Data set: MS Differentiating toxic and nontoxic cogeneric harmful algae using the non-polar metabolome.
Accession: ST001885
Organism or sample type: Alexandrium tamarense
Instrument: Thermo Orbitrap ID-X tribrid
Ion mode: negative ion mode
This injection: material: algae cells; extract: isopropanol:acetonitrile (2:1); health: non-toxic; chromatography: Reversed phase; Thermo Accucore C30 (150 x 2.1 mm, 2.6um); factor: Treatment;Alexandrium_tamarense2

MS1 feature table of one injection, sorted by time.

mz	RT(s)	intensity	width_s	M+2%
373.010	105	1.4e5	63	-
697.290	105	1.2e5	8	-
1054.514	105	1.1e5	15	-
559.312	106	6.0e5	6	-
577.301	106	4.0e5	7	-
666.386	106	3.3e5	7	-
537.381	106	1.4e5	4	-
194.989	106	1.1e5	4	-
369.301	107	5.0e5	7	-
250.145	107	2.4e5	6	-
385.296	107	2.3e5	10	-
1053.510	107	1.6e5	15	-
707.378	107	1.4e5	4	-
691.349	107	5.5e5	10	11
392.247	107	4.6e5	6	-
805.326	107	2.1e5	7	-
719.365	107	1.8e5	7	-
168.836	107	1.7e5	5	-
623.274	107	1.1e5	4	-
200.859	107	1.1e5	7	-
520.350	108	4.4e5	6	-
170.833	108	2.7e5	4	-
423.312	108	1.9e5	18	-
481.258	108	1.6e5	7	-
172.830	108	1.5e5	5	-
523.350	108	1.3e5	5	-
483.333	108	1.3e5	35	-
577.284	108	1.3e5	5	-
311.259	108	1.2e5	6	-
611.356	108	1.1e5	4	-
353.215	109	1.3e5	10	-
707.365	109	1.3e5	12	-
634.359	109	1.3e5	4	-
675.248	109	1.5e5	6	-
655.168	109	1.3e5	6	-
515.266	110	1.6e5	6	-
341.269	110	2.0e5	6	-
551.243	110	1.3e5	4	-
379.285	110	1.3e5	6	-
921.449	110	1.1e5	7	-
608.380	111	2.5e5	5	-
909.449	111	2.5e5	6	-
341.004	111	1.5e5	35	-
507.274	111	3.4e5	6	-
391.001	111	1.3e5	20	-
418.263	111	1.1e5	6	-
712.947	112	5.5e5	9	-
297.244	112	5.1e5	10	-
340.203	112	4.0e5	3	-
423.236	112	1.9e5	6	-
707.470	112	1.9e5	4	-
784.994	112	1.8e5	4	-
861.434	112	1.8e5	6	-
535.292	112	1.2e5	5	-
898.971	112	1.1e5	6	-
313.239	112	3.4e5	7	-
353.212	112	2.5e5	5	-
859.449	112	1.9e5	16	-
826.460	112	1.7e5	4	-
733.380	112	1.5e5	5	-
721.381	112	1.1e5	6	-
419.302	112	1.1e5	13	-
536.372	113	5.6e5	5	-
437.328	113	1.4e5	11	-
1265.983	113	1.1e5	48	-
1049.533	114	1.5e5	12	-
257.213	114	1.3e5	9	-
629.225	114	1.2e5	5	-
869.548	114	5.1e5	7	-
935.465	114	1.4e5	7	-
424.156	114	1.1e5	3	-
823.543	115	4.7e5	7	13
427.286	115	2.4e5	4	-
477.126	115	2.3e5	4	-
395.153	115	1.7e5	5	-
859.519	115	1.5e5	6	-
455.338	115	1.2e5	7	-
159.975	115	2.5e5	12	-
891.457	115	2.2e5	7	-
299.099	115	1.7e5	19	-
919.414	115	1.5e5	4	-
923.465	115	1.5e5	6	-
523.365	115	1.3e5	20	-
397.238	115	1.3e5	5	-
635.435	115	1.2e5	3	-
1067.544	115	1.1e5	11	-
337.205	116	6.1e5	4	-
307.195	116	4.7e5	4	-
353.269	116	4.1e5	9	-
381.301	116	2.9e5	7	-
1263.360	116	1.3e5	4	56
383.223	116	1.1e5	4	-
822.440	116	4.9e5	7	-
411.312	116	3.5e5	19	-
367.231	116	2.0e5	3	-
737.172	116	1.8e5	4	-
170.833	116	1.8e5	3	-
1293.371	116	1.3e5	3	-
553.376	116	1.1e5	17	-
373.111	117	4.1e5	2	-
536.345	117	4.0e5	4	-
672.185	117	3.8e5	6	-
483.274	117	2.6e5	6	-
897.372	117	2.6e5	3	-
739.394	117	1.2e5	4	-
264.161	117	1.2e5	8	-
581.300	117	1.1e5	5	-
1299.541	117	1.9e5	2	-
297.222	117	1.8e5	4	-
327.254	117	1.8e5	11	-
469.030	117	1.5e5	4	-
497.349	117	1.4e5	22	-
402.114	117	1.4e5	4	-
417.211	117	1.2e5	8	-
231.932	117	1.1e5	6	-
299.259	117	1.1e5	6	-
273.187	118	6.6e5	5	-
1158.552	118	3.7e5	3	39
559.327	118	1.1e5	12	-
828.567	119	1.8e5	4	-
588.375	119	5.2e5	5	-
509.290	119	5.2e5	6	-
495.334	119	1.7e5	5	-
507.370	119	1.2e5	13	-
664.323	119	1.1e5	6	-
476.302	120	3.0e5	4	-
451.343	120	2.6e5	11	-
1091.720	120	1.4e5	5	-
583.421	120	1.3e5	19	-
449.252	120	1.1e5	3	-
1513.099	120	5.3e5	3	35
716.393	120	3.2e5	8	-
369.243	120	2.0e5	3	-
699.381	120	1.7e5	6	-
555.390	120	1.2e5	17	-
961.579	120	1.2e5	3	-
637.287	120	1.0e5	4	-
524.337	121	6.2e5	6	40
483.370	121	3.8e5	13	-
429.286	121	3.2e5	5	-
1654.089	121	2.7e5	3	48
629.348	121	2.5e5	7	-
561.306	121	1.2e5	5	-
469.354	121	2.3e5	18	-
271.228	121	2.1e5	5	-
1306.714	121	1.6e5	4	-
381.231	121	1.5e5	6	-
1796.079	121	1.4e5	3	-
720.400	121	1.3e5	8	-
544.290	121	1.2e5	4	-
709.384	122	6.4e5	7	-
537.308	122	1.7e5	4	-
451.271	122	1.6e5	4	-
759.396	122	1.2e5	6	-
648.344	122	1.2e5	8	-
991.035	122	1.1e5	4	-
497.386	122	2.2e5	12	-
509.386	122	2.1e5	23	-
525.381	122	2.0e5	20	-
333.220	122	1.9e5	6	-
583.327	122	1.5e5	4	-
747.396	122	1.4e5	6	-
213.015	122	1.1e5	8	-
335.217	122	1.0e5	3	-
505.303	123	5.9e5	4	-
539.396	123	2.0e5	8	-
285.244	123	1.1e5	4	-
618.385	124	3.8e5	7	-
481.354	124	2.3e5	15	-
386.197	124	2.1e5	3	-
425.252	124	1.6e5	3	-
580.339	124	1.5e5	3	-
646.417	124	1.4e5	4	-
405.017	124	1.3e5	8	-
949.480	124	1.3e5	5	-
615.332	124	1.2e5	4	-
439.343	124	3.6e5	25	-
383.328	124	3.2e5	4	-
425.258	124	2.3e5	3	-
428.302	124	1.8e5	3	-
409.227	124	1.2e5	3	-
308.998	124	1.2e5	6	-
455.014	124	1.1e5	49	-
789.331	125	5.1e5	4	-
560.380	125	3.9e5	4	-
413.327	125	3.0e5	3	-
381.247	125	1.7e5	7	-
773.413	125	1.7e5	7	-
407.317	125	1.5e5	6	-
562.359	125	3.9e5	4	-
375.127	125	3.5e5	3	-
665.325	125	2.8e5	6	-
865.463	125	2.2e5	4	-
963.496	125	1.8e5	3	-
173.435	125	1.7e5	20	-
1270.533	125	1.7e5	6	-
676.916	125	1.6e5	2	-
915.383	125	1.6e5	2	-
499.365	125	1.5e5	9	-
756.490	125	1.4e5	3	-
355.019	125	1.4e5	23	-
487.292	125	1.3e5	4	-
1043.499	125	1.1e5	8	-
669.365	125	1.1e5	4	-
790.511	126	3.9e5	4	-
538.316	126	2.8e5	5	-
275.202	126	1.9e5	6	-
911.505	126	1.5e5	4	-
440.347	126	1.2e5	18	-
670.417	126	4.9e5	4	-
401.164	126	3.3e5	4	-
987.515	126	3.1e5	4	-
859.451	126	2.9e5	7	-
401.254	126	2.3e5	5	-
375.236	126	2.2e5	4	-
156.981	126	2.0e5	4	-
610.473	126	1.9e5	2	-
701.300	126	1.7e5	4	-
458.162	126	1.4e5	4	-
401.235	126	1.3e5	4	-
410.236	126	1.3e5	3	-
577.293	126	1.3e5	3	-
469.285	126	1.1e5	3	-
369.301	127	5.3e5	7	-
351.221	127	4.2e5	4	-
489.278	127	3.9e5	4	-
377.237	127	2.3e5	7	-
467.338	127	1.9e5	23	-
159.979	127	1.6e5	6	-
523.259	127	1.3e5	6	-
349.236	127	1.2e5	3	-
699.195	127	1.2e5	7	-
702.196	127	1.2e5	3	-
737.350	127	1.2e5	6	-
761.461	127	1.1e5	4	-
200.859	127	1.0e5	10	-
812.941	127	6.6e5	6	-
159.975	127	4.5e5	6	-
587.322	127	3.8e5	4	-
501.287	127	3.1e5	4	-
439.286	127	2.9e5	9	-
391.252	127	2.3e5	4	-
1269.530	127	2.0e5	6	-
735.409	127	1.9e5	5	-
791.426	127	1.6e5	3	-
323.259	127	1.6e5	7	-
772.501	127	1.4e5	3	-
537.275	127	1.4e5	3	-
701.373	127	1.3e5	8	-
567.390	127	1.2e5	10	-
653.427	127	1.1e5	6	-
581.405	127	1.1e5	20	-
941.491	127	1.1e5	6	-
515.302	127	1.1e5	4	-
423.291	128	6.1e5	8	-
401.270	128	3.9e5	4	-
662.346	128	3.0e5	5	-
511.401	128	2.7e5	15	-
710.505	128	2.6e5	3	-
341.269	128	2.3e5	7	-
765.355	128	2.0e5	4	-
729.404	128	1.9e5	5	-
549.275	128	1.8e5	4	-
719.140	128	1.7e5	3	-
511.365	128	1.6e5	22	-
703.388	128	1.6e5	3	-
906.559	128	1.6e5	13	-
676.415	128	1.4e5	8	-
399.312	128	1.3e5	10	-
527.397	128	1.2e5	5	-
678.443	128	1.1e5	7	-
160.974	128	1.1e5	11	-
697.396	128	1.1e5	18	-
427.343	128	5.1e5	6	-
810.537	128	4.3e5	3	-
523.305	128	3.9e5	6	-
475.268	128	3.7e5	5	-
1005.507	128	2.7e5	5	-
341.212	128	1.8e5	4	-
595.421	128	1.4e5	25	-
706.380	128	1.3e5	4	-
854.491	129	5.4e5	4	-
753.410	129	4.6e5	3	-
723.417	129	4.3e5	4	-
453.359	129	4.3e5	14	-
748.368	129	3.6e5	4	-
590.346	129	3.4e5	4	-
421.275	129	2.6e5	6	-
1305.710	129	2.5e5	2	-
501.267	129	2.1e5	4	-
863.447	129	1.9e5	5	-
639.388	129	1.7e5	4	-
495.370	129	1.6e5	17	-
421.332	129	1.5e5	4	-
558.192	129	1.4e5	3	-
713.389	129	1.2e5	4	-
789.425	129	1.2e5	7	-
879.431	129	1.2e5	11	-
799.512	129	1.1e5	4	-
409.263	129	1.1e5	2	-
720.352	130	5.9e5	3	-
788.496	130	2.8e5	4	-
705.404	130	2.2e5	12	-
1063.047	130	1.8e5	3	-
765.857	130	1.7e5	4	-
353.306	130	1.6e5	6	-
903.439	130	1.4e5	2	-
529.318	130	1.2e5	3	-
527.324	130	1.1e5	3	-
676.917	130	1.1e5	2	-
707.420	130	1.1e5	4	-
395.247	130	4.1e5	3	-
627.354	130	2.6e5	4	-
866.510	130	1.7e5	5	-
686.448	130	1.5e5	2	-
562.111	130	1.5e5	2	-
765.410	130	1.5e5	4	-
564.108	130	1.4e5	2	-
877.462	130	1.4e5	8	-
861.468	131	5.4e5	7	-
1283.546	131	4.7e5	3	41
172.832	131	3.2e5	6	-
174.829	131	3.2e5	7	-
721.177	131	2.6e5	4	-
174.827	131	2.2e5	4	-
583.315	131	2.0e5	4	-
465.359	131	1.9e5	17	-
505.354	131	1.8e5	4	-
176.826	131	1.8e5	3	-
548.382	131	1.7e5	3	-
395.262	131	1.4e5	7	-
723.399	131	1.3e5	3	-
656.190	131	6.4e5	4	-
755.419	131	3.6e5	8	-
918.989	131	2.1e5	3	-
724.409	131	1.5e5	4	-
735.400	131	1.4e5	4	-
439.274	131	1.4e5	3	-
787.428	131	1.3e5	6	-
521.386	131	1.2e5	5	-
564.345	131	1.2e5	6	-
1262.384	132	5.6e5	3	40
961.517	132	5.5e5	6	-
879.478	132	5.0e5	4	-
909.409	132	4.5e5	3	-
383.316	132	4.4e5	4	-
1261.381	132	3.8e5	3	-
1726.068	132	3.3e5	3	41
441.359	132	2.9e5	8	-
966.541	132	2.8e5	8	-
497.295	132	2.5e5	3	-
562.323	132	2.4e5	4	-
553.412	132	1.9e5	15	-
706.408	132	1.6e5	9	-
954.501	132	1.5e5	6	-
1275.361	132	1.5e5	2	-
1215.376	132	1.5e5	3	-
379.252	132	1.3e5	3	-
413.339	132	1.2e5	5	-
674.412	132	1.2e5	4	-
799.430	132	1.2e5	10	-
355.321	132	1.2e5	4	-
801.444	132	1.1e5	7	-
940.564	132	1.1e5	9	-
565.410	132	1.1e5	17	-
767.426	132	6.2e5	4	-
755.426	132	4.2e5	3	-
847.452	132	3.9e5	3	-
301.217	132	3.3e5	3	-
862.471	132	2.7e5	7	-
401.142	132	2.1e5	3	-
777.456	132	2.0e5	3	-
1276.364	132	1.9e5	3	-
655.388	132	1.7e5	13	-
345.104	132	1.6e5	15	-
1680.062	132	1.5e5	2	-
840.444	132	1.4e5	4	-
1073.737	132	1.3e5	7	-
691.406	132	1.3e5	4	-
453.286	132	1.2e5	6	-
787.464	132	1.1e5	3	-
881.449	133	6.5e5	4	30
381.301	133	5.0e5	6	-
703.338	133	4.3e5	4	22
423.348	133	3.8e5	10	-
489.278	133	3.7e5	3	-
1415.785	133	2.5e5	3	-
795.457	133	2.4e5	4	-
425.364	133	1.6e5	13	-
1011.484	133	1.1e5	2	-
563.343	133	3.0e5	4	-
893.494	133	3.0e5	6	-
493.391	133	2.8e5	6	-
1432.811	133	2.4e5	3	-
709.389	133	2.0e5	3	-
891.515	133	1.9e5	4	-
1012.486	133	1.5e5	3	-
1071.531	133	1.3e5	10	-
668.406	133	1.1e5	3	-
725.428	133	1.1e5	6	-
